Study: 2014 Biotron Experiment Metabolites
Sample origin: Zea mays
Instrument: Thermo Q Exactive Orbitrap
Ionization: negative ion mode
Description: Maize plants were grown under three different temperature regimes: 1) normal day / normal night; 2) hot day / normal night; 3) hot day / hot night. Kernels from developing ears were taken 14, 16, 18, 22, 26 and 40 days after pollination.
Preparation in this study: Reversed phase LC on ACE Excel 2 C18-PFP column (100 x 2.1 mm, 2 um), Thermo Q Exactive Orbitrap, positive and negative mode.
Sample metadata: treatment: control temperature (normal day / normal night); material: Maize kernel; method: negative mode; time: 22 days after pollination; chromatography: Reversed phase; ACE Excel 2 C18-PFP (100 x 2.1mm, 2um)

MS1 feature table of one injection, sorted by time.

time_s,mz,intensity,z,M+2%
354,111.009,3.8e4,-,-
355,302.065,8.0e4,-,-
355,96.960,2.0e5,-,-
355,380.081,6.1e4,-,-
355,266.089,4.3e4,-,-
357,100.004,1.5e5,-,-
357,111.008,3.2e4,-,-
357,75.008,1.3e5,-,-
358,100.004,1.4e5,-,-
359,112.972,3.2e4,-,-
359,72.992,8.0e4,-,-
360,78.958,4.0e4,-,-
361,111.009,3.5e4,-,-
362,112.973,4.6e4,-,-
362,100.004,1.5e5,-,-
364,113.017,3.1e4,-,-
365,91.013,4.3e4,-,-
365,100.004,1.5e5,-,-
366,117.056,1.6e5,1,-
366,111.009,3.7e4,-,-
367,185.043,4.0e4,-,-
368,130.014,5.4e4,-,-
368,103.003,4.1e4,-,-
370,96.960,2.1e5,-,-
372,409.078,4.4e4,-,-
372,173.082,3.7e4,-,-
372,182.896,3.7e4,-,-
372,113.017,3.1e4,-,-
373,131.035,8.4e4,-,-
373,111.009,3.7e4,-,-
374,341.090,2.0e5,1,5
374,100.004,1.3e5,-,-
375,567.916,3.1e4,-,-
375,98.024,8.5e4,-,-
377,371.538,4.2e4,2,-
377,91.013,3.9e4,-,-
377,111.009,3.4e4,-,-
379,112.953,3.2e4,-,-
379,112.972,5.0e4,-,-
379,90.994,4.0e4,-,-
380,664.118,1.6e5,1,-
380,218.103,7.5e4,-,-
380,686.098,4.4e4,-,-
380,277.086,3.1e4,-,-
381,100.004,1.4e5,-,-
381,300.046,4.1e4,-,-
381,294.029,3.1e4,-,-
382,295.103,1.3e5,-,-
382,232.059,1.3e5,1,-
382,182.046,7.7e4,-,-
382,164.072,6.7e4,-,-
382,75.008,1.4e5,-,-
382,310.001,3.8e4,-,-
382,363.090,3.3e4,-,-
382,418.060,9.0e4,1,-
382,328.090,8.8e4,-,-
382,318.060,3.3e4,-,-
382,412.042,3.2e4,-,-
383,350.071,2.7e5,1,-
383,441.124,7.0e4,1,-
383,384.032,7.2e4,-,-
383,362.051,2.8e5,1,-
383,88.003,1.3e5,-,-
383,112.953,3.3e4,-,-
384,136.863,3.1e4,-,-
385,96.960,2.1e5,-,-
387,482.962,4.7e4,-,-
387,112.982,6.1e4,-,-
387,113.017,3.3e4,-,-
388,96.960,1.9e5,-,-
388,100.004,1.3e5,-,-
388,91.001,6.2e4,-,-
388,91.013,4.4e4,-,-
388,90.994,3.9e4,-,-
388,111.009,3.1e4,-,-
388,142.975,4.7e4,-,-
388,149.027,3.2e4,-,-
389,180.899,1.0e5,-,-
389,155.991,4.4e4,-,-
390,92.007,2.0e5,-,-
390,271.941,1.1e5,-,-
390,90.994,3.5e4,-,-
390,84.008,6.3e4,-,-
391,92.007,1.9e5,-,-
392,112.954,3.6e4,-,-
392,104.954,1.7e5,-,-
392,112.982,6.8e4,-,-
393,96.960,2.0e5,-,-
393,113.017,3.4e4,-,-
394,303.083,8.4e4,-,-
394,257.078,1.4e5,1,-
394,462.066,1.2e5,1,-
395,279.108,3.6e4,-,-
395,484.048,4.1e4,-,-
396,538.127,1.2e5,1,8
396,560.109,4.2e4,-,-
396,112.954,3.3e4,-,-
397,401.109,4.9e4,1,-
397,111.009,4.6e4,-,-
398,536.111,2.1e5,1,7
